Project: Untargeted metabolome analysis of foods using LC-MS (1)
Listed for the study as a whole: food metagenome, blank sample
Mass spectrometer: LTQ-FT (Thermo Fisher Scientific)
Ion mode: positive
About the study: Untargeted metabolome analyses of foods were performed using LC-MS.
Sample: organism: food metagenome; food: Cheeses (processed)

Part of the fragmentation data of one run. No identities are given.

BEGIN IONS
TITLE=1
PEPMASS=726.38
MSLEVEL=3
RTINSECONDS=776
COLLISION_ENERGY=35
709.377 100
708.578 31
692.441 9
691.302 10
579.352 5
561.297 10
487.373 8
470.194 15
469.345 9
453.264 6
368.222 8
359.211 10
342.196 8
341.237 8
END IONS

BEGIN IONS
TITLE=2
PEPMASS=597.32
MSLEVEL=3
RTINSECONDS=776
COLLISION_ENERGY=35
580.415 100
579.596 29
563.247 13
562.281 7
551.128 4
496.268 8
479.407 5
368.170 16
358.221 6
341.276 14
340.338 5
324.170 7
230.092 7
END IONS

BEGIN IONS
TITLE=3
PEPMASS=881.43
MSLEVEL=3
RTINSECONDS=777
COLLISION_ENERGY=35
864.334 50
863.431 60
837.335 17
766.551 72
765.858 7
749.524 5
748.377 100
730.289 9
720.414 49
704.411 10
676.514 6
625.329 8
619.376 14
591.440 6
END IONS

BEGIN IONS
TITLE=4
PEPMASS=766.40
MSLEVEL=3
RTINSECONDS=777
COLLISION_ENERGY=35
749.404 54
748.302 76
738.492 58
731.656 9
722.442 41
721.391 16
704.475 9
637.435 100
619.480 40
609.436 36
593.390 27
592.472 8
591.451 28
575.262 11
END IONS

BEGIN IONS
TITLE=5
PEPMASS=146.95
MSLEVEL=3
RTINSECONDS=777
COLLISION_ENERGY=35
129.931 100
END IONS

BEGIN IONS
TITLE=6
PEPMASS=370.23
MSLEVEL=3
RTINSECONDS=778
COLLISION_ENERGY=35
354.212 29
353.340 78
352.320 96
343.191 26
342.338 86
326.143 20
325.030 32
324.142 100
307.220 40
306.196 79
295.023 21
241.145 28
239.537 21
196.186 52
END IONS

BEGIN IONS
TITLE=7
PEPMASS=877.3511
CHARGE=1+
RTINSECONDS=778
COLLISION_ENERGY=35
860.430 8
859.350 31
842.469 8
841.403 46
744.358 79
727.310 13
726.317 58
709.279 8
708.311 100
620.411 16
615.327 14
597.352 47
579.310 34
496.274 29
END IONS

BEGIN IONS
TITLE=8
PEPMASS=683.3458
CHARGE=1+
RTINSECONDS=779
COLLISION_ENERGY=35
666.474 15
665.453 71
648.383 8
554.417 58
546.478 100
528.355 31
425.416 10
417.309 10
415.330 12
END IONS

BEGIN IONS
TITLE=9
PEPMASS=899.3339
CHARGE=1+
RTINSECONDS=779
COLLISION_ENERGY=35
882.362 7
881.400 100
864.379 6
784.527 8
770.495 7
766.418 21
753.383 6
748.378 7
END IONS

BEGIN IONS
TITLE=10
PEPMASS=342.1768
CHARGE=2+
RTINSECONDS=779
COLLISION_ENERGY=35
333.346 100
END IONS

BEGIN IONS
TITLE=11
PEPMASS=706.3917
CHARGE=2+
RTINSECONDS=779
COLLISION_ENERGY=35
1147.786 35
1146.649 71
1040.842 14
1039.770 36
808.485 9
697.924 13
688.499 13
687.428 25
642.620 100
633.548 50
604.525 10
574.147 14
373.359 19
231.101 11
END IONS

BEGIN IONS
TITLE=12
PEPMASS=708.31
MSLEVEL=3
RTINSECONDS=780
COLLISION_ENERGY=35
691.455 25
690.560 7
680.544 5
679.724 6
676.842 4
674.466 4
579.200 100
561.380 5
496.360 17
478.583 5
451.402 7
384.880 4
267.143 8
239.417 10
END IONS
